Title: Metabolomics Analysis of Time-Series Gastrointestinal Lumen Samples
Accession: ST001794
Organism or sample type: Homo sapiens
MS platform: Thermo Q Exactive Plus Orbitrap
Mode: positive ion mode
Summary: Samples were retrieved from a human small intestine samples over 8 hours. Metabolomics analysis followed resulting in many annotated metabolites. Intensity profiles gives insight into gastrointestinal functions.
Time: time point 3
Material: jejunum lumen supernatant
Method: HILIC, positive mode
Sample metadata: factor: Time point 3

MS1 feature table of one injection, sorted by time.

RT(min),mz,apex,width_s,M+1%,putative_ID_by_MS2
7.85,165.1317,5.0e7,8,7,
7.85,162.1129,1.8e7,8,8,C7H16NO3+
7.85,126.1368,6.7e6,10,6,
7.85,80.1311,3.8e6,5,5,
7.86,226.9520,2.0e7,5,4,
7.86,90.9768,1.8e7,4,1,
7.86,158.9645,6.2e6,5,3,
7.86,100.0759,5.6e6,3,-,
7.86,236.0722,4.8e6,7,10,
7.87,362.9272,3.0e6,6,7,
7.88,111.0921,3.2e6,3,-,
7.94,113.1076,5.0e6,17,-,C6H13N2+
7.94,139.1233,4.7e6,7,-,
7.97,74.0966,6.0e7,5,5,
7.97,113.1076,6.2e6,2,7,C6H13N2+
7.98,141.0662,9.4e6,2,6,
7.98,139.1234,5.8e6,7,-,
7.99,111.0920,5.2e6,19,7,
8.00,113.1076,6.2e6,5,7,C6H13N2+
8.02,219.1345,4.2e6,3,9,C9H19N2O4+
8.04,187.1083,7.2e6,3,9,C8H15N2O3+
8.06,74.0966,5.2e7,6,5,
8.08,100.0759,7.0e6,20,-,
8.08,175.1082,3.6e6,5,8,C7H15N2O3+
8.15,219.1345,2.7e6,3,10,C9H19N2O4+
8.16,113.1076,4.9e6,7,-,C6H13N2+
8.20,132.0771,9.7e7,3,0,
8.20,135.0959,4.0e7,3,4,
8.20,263.1471,5.6e6,2,7,
8.20,266.1659,4.6e6,2,7,
8.20,133.0805,4.2e6,3,10,
8.20,246.1456,9.1e6,3,11,C10H20N3O4+
8.20,93.0741,8.6e6,2,4,
8.20,465.2833,4.0e6,5,28,C22H37N6O5+
8.20,111.0920,3.9e6,13,-,
8.21,94.0803,1.1e7,3,4,
8.21,90.0552,9.8e6,3,3,
8.21,260.1614,6.2e6,3,11,
8.21,268.1277,4.4e6,3,10,C10H19N3NaO4+
8.22,282.1433,3.8e6,3,12,
8.22,205.1189,3.3e6,2,8,
8.22,361.2092,3.1e6,3,19,C15H29N4O6+
8.23,187.1083,5.4e6,6,9,C8H15N2O3+
8.23,383.1912,3.5e6,3,18,C15H28N4NaO6+
8.24,254.1119,9.2e6,3,9,
8.24,232.1299,6.2e6,3,9,
8.25,74.0966,3.8e7,4,5,
8.27,269.1617,1.3e7,3,12,
8.27,247.1296,5.5e6,3,10,C10H19N2O5+
8.29,281.1140,3.0e6,3,14,Asp-Phe; C13H16N2O5 [M+H]+
8.33,74.0966,3.4e7,6,5,
8.34,129.0662,7.1e6,3,7,C5H9N2O2+
8.37,217.1188,7.4e6,3,11,C9H17N2O4+
8.37,100.0759,7.3e6,32,-,
8.39,120.0659,7.6e6,3,4,C4H10NO3+
8.39,269.1617,8.5e6,4,12,
8.39,489.2832,7.6e6,3,55,
8.39,173.0926,4.3e6,2,7,
8.39,125.0973,2.9e6,2,4,
8.40,111.0921,2.8e6,2,-,
8.44,333.1778,4.7e6,3,15,C13H25N4O6+
8.44,355.1598,3.3e6,3,17,C13H24N4NaO6+
8.46,161.0925,5.9e6,2,8,
8.46,74.0966,3.1e7,3,5,
8.54,311.1335,6.3e6,3,10,C11H20N4NaO5+
8.54,74.0966,3.0e7,6,-,
8.54,289.1515,3.2e6,3,14,C11H21N4O5+
8.55,365.1064,1.4e7,3,13,
8.56,360.1510,3.0e6,3,13,
8.56,416.7203,2.8e6,3,39,
8.58,233.1137,4.2e6,3,11,
8.62,74.0966,2.9e7,10,-,
8.64,113.1076,3.8e6,8,-,C6H13N2+
8.66,166.0537,6.2e6,3,5,Methionine sulfoxide; C5H11NO3S [M+H]+
8.69,158.0275,7.1e6,115,-,
8.69,794.2998,5.4e6,4,25,
8.70,258.1108,1.3e9,4,9,
8.70,104.1073,1.3e7,4,6,C5H14NO+
8.70,64.5273,9.4e6,4,-,
8.70,125.0003,3.7e6,3,-,
8.71,515.2142,1.4e8,4,18,C16H41N2O12P2+
8.71,64.5262,1.4e7,4,-,
8.71,772.3180,7.5e6,3,29,
8.71,184.0738,2.7e6,3,-,C5H15NO4P+
8.71,537.1962,1.5e7,5,19,C16H40N2NaO12P2+
8.71,104.1072,1.3e7,4,6,C5H14NO+
8.71,147.0768,1.1e7,6,5,
8.71,130.0502,5.1e6,2,-,
8.72,152.1082,4.9e6,5,-,
8.75,74.0966,2.4e7,4,-,
8.75,280.0929,1.6e7,9,9,C8H20NO6P [M+Na]+
8.78,74.0966,2.6e7,7,-,
8.78,113.1076,3.8e6,26,-,C6H13N2+
8.79,109.0690,4.2e6,2,5,
8.79,244.1300,3.4e6,3,12,
8.79,106.0502,3.1e6,1,4,C3H7NO3 [M+H]+
8.81,255.1460,9.6e6,4,13,
8.81,361.1993,3.7e6,4,19,
8.82,288.2038,4.6e6,3,13,
8.86,297.1178,3.4e6,3,10,C10H18N4NaO5+
